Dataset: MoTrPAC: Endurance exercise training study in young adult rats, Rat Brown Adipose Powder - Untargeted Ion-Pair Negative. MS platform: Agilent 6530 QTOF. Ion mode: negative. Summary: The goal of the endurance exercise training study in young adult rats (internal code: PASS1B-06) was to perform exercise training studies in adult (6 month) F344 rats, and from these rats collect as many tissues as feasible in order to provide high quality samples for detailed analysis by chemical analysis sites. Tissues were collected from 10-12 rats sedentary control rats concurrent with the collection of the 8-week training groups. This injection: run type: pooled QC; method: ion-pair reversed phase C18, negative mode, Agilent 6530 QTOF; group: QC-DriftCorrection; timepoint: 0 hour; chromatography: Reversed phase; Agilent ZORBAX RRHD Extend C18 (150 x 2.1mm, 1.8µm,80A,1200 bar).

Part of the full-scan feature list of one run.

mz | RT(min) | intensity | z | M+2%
616.921 | 0.14 | 2.8e3 | - | -
362.291 | 0.19 | 2.7e3 | - | -
119.036 | 0.27 | 3.5e3 | - | -
296.186 | 0.27 | 2.3e3 | - | -
370.918 | 0.27 | 2.2e3 | - | -
103.041 | 0.29 | 2.3e3 | - | -
638.970 | 0.30 | 2.9e3 | - | -
464.986 | 0.40 | 2.4e3 | - | -
574.954 | 0.50 | 3.7e3 | - | -
552.887 | 0.50 | 2.9e3 | - | -
492.947 | 0.54 | 3.1e3 | - | -
638.971 | 0.60 | 2.8e3 | - | -
658.936 | 0.62 | 2.5e3 | - | -
545.013 | 0.65 | 2.4e3 | - | -
966.001 | 0.67 | 5.8e3 | - | -
1155.978 | 0.67 | 3.7e3 | - | -
1051.948 | 0.67 | 3.6e3 | - | -
1062.018 | 0.69 | 5.2e3 | - | -
450.921 | 0.69 | 2.4e3 | - | -
512.932 | 0.69 | 2.2e3 | - | -
576.937 | 0.70 | 3.3e3 | - | -
492.954 | 0.70 | 2.6e3 | - | -
536.922 | 0.74 | 2.5e3 | - | -
370.920 | 0.75 | 2.2e3 | - | -
562.985 | 0.77 | 2.4e3 | - | -
656.957 | 0.77 | 2.2e3 | - | -
410.943 | 0.82 | 2.5e3 | - | -
638.970 | 0.84 | 2.6e3 | - | -
600.955 | 0.85 | 2.3e3 | - | -
698.924 | 0.85 | 2.2e3 | - | -
616.929 | 0.90 | 3.6e3 | - | -
622.971 | 0.90 | 2.3e3 | - | -
370.917 | 0.90 | 2.3e3 | - | -
270.942 | 0.92 | 2.3e3 | - | -
482.985 | 1.00 | 1.2e4 | - | -
558.964 | 1.00 | 4.8e3 | - | -
1048.947 | 1.02 | 4.9e3 | - | -
569.030 | 1.04 | 9.1e3 | - | -
520.978 | 1.04 | 4.3e3 | - | -
568.034 | 1.05 | 1.2e4 | - | -
660.991 | 1.05 | 1.1e4 | - | -
758.972 | 1.05 | 1.1e4 | - | -
830.028 | 1.05 | 8.1e3 | - | -
831.024 | 1.05 | 8.0e3 | - | -
856.953 | 1.05 | 7.8e3 | - | -
839.982 | 1.05 | 7.5e3 | - | -
683.990 | 1.05 | 7.3e3 | - | -
732.047 | 1.05 | 7.1e3 | - | -
676.966 | 1.05 | 6.5e3 | - | -
1118.949 | 1.05 | 6.1e3 | 1 | -
1069.019 | 1.05 | 6.0e3 | - | -
774.948 | 1.05 | 5.2e3 | - | -
592.961 | 1.05 | 4.7e3 | - | -
989.015 | 1.05 | 4.7e3 | - | -
954.936 | 1.05 | 4.3e3 | - | -
1050.931 | 1.05 | 3.9e3 | - | -
924.985 | 1.05 | 3.0e3 | - | -
1034.944 | 1.07 | 9.2e3 | - | -
1116.950 | 1.07 | 7.7e3 | - | -
952.938 | 1.07 | 7.3e3 | - | -
1036.942 | 1.07 | 5.8e3 | - | -
1060.944 | 1.09 | 6.6e3 | - | -
241.004 | 1.09 | 4.5e3 | - | -
1187.944 | 1.09 | 4.5e3 | - | -
519.978 | 1.09 | 4.5e3 | - | -
495.982 | 1.09 | 4.0e3 | - | -
872.930 | 1.09 | 3.3e3 | - | -
646.904 | 1.10 | 1.1e4 | - | -
1025.990 | 1.10 | 9.8e3 | - | -
306.040 | 1.10 | 9.8e3 | - | -
254.979 | 1.10 | 8.9e3 | - | -
1089.890 | 1.10 | 7.5e3 | - | -
716.933 | 1.10 | 7.3e3 | - | -
863.976 | 1.10 | 7.2e3 | - | -
1106.861 | 1.10 | 6.6e3 | - | -
994.906 | 1.10 | 6.5e3 | - | -
1114.921 | 1.10 | 5.6e3 | - | -
224.034 | 1.10 | 5.5e3 | - | -
1089.959 | 1.10 | 5.5e3 | - | -
1179.952 | 1.10 | 5.2e3 | - | -
648.903 | 1.10 | 5.1e3 | - | -
1174.899 | 1.10 | 4.9e3 | - | -
783.046 | 1.10 | 4.8e3 | - | -
1196.948 | 1.10 | 4.7e3 | 1 | -
685.067 | 1.10 | 4.3e3 | - | -
946.981 | 1.10 | 4.2e3 | - | -
999.971 | 1.10 | 3.5e3 | - | -
631.048 | 1.12 | 5.8e3 | - | -
967.034 | 1.12 | 3.6e3 | - | -
154.064 | 1.17 | 9.7e3 | - | -
284.099 | 1.22 | 5.2e3 | - | -
150.079 | 1.22 | 2.2e3 | - | -
325.126 | 1.24 | 1.1e4 | - | -
361.138 | 1.24 | 6.9e3 | - | -
471.152 | 1.24 | 4.6e3 | - | -
375.154 | 1.24 | 4.3e3 | - | -
286.979 | 1.24 | 4.3e3 | - | -
787.169 | 1.25 | 1.1e4 | - | -
535.142 | 1.25 | 1.1e4 | - | -
271.004 | 1.25 | 7.3e3 | - | -
